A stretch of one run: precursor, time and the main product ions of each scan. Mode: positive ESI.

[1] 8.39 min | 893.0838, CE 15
55.9090|73  59.0151|78  80.8745|81  95.0396|82  100.9597|78  104.0754|73  125.0783|96  129.1018|82  207.2029|98  775.7375|100  793.9308|87  845.8493|96  862.5206|79  864.9782|88  866.1069|90  866.1546|83  873.9002|67  885.1229|77

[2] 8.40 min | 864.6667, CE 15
86.0966|66  120.0806|86  644.6942|54  703.3403|54  741.4993|75  751.6725|51  795.9639|50  803.4141|67  805.7959|69  809.4675|65  814.3969|50  814.6862|100  827.0971|55  832.7295|65  839.9730|75  844.4484|54  852.6234|99  859.6672|59

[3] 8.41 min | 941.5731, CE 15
86.0962|51  755.7636|38  792.5507|45  796.3302|55  840.7458|37  846.7513|39  870.4531|46  882.9033|36  889.2164|39  904.7216|45  917.3361|41  922.3780|38  923.6119|93  934.2504|44  935.1772|100  935.7325|41  935.7631|65  937.7812|51

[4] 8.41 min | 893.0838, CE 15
84.0797|45  86.0965|48  120.0800|62  129.1010|85  770.5706|58  794.4061|53  824.9936|44  827.7689|45  841.6983|88  847.0696|49  851.4603|52  872.0967|100  876.0301|72  881.9496|52  883.8253|45  888.3401|44  890.6039|69  890.6439|83

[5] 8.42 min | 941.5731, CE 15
86.0967|65  120.0801|60  827.9201|72  831.4937|89  833.9346|62  845.3188|56  867.8660|74  868.6807|54  871.1184|54  871.1691|46  878.5001|100  895.6534|96  898.3464|74  935.9432|65  936.1921|73  936.5901|46  938.0273|54  939.3307|72

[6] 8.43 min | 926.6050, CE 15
54.9082|48  61.0556|54  70.0622|71  71.8789|49  76.9809|100  79.0407|49  89.0887|54  98.0391|73  116.0265|51  200.8848|70  249.0302|49  299.1062|65  795.4097|48  810.2728|54  880.7167|51  893.3095|63  896.5007|49  915.2901|62

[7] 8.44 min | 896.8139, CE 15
86.0964|75  120.0803|81  129.1028|85  136.0760|69  740.6505|64  757.0208|60  806.3131|68  845.1111|65  861.4594|100  862.0473|68  866.5223|55  870.9868|59  873.6415|57  874.7111|56  884.3210|55  886.2779|94  886.8894|68  894.9045|67

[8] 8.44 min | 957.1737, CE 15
730.4904|54  812.7610|44  858.8701|71  888.7029|37  897.6027|39  899.9263|67  900.4534|100  905.3981|44  919.6766|40  921.9065|62  923.1494|58  943.6844|50  947.7033|54  949.5200|97  954.2394|39  954.8310|40  955.0408|37  955.3649|45

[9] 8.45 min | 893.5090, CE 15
86.0956|60  110.0711|53  120.0814|55  129.1013|70  136.0761|64  717.4259|68  720.0992|47  757.1771|53  796.1241|69  824.4945|53  829.8770|49  836.2460|100  846.5697|46  848.4777|50  848.8724|59  877.1445|47  882.9451|49  889.8013|59

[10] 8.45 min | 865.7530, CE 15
120.0806|87  129.1019|64  136.0735|42  601.6870|54  728.4465|51  760.2225|50  761.4523|100  762.6586|43  780.1596|43  802.3712|50  816.2725|41  847.4388|62  853.1868|69  859.4117|43  861.5837|89  862.7272|41  863.6346|48  863.8826|71

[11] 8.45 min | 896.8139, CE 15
86.0961|57  120.0808|55  703.5267|53  720.3713|50  725.9653|65  772.5314|62  802.1799|50  806.2340|94  806.6535|69  820.1965|93  822.7002|66  835.3938|100  850.2877|51  850.3636|50  870.7256|50  876.3242|63  891.8806|50  892.0741|56

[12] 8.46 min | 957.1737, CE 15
86.0960|75  726.6323|40  777.2953|43  815.7094|45  858.4431|49  908.8679|42  911.9214|56  913.4595|42  924.6055|51  928.0444|49  929.3057|50  932.9497|56  935.4462|85  936.4783|59  946.4843|56  946.7122|60  953.6347|100  954.8199|44

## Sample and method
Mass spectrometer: Waters SYNAPT G2-S
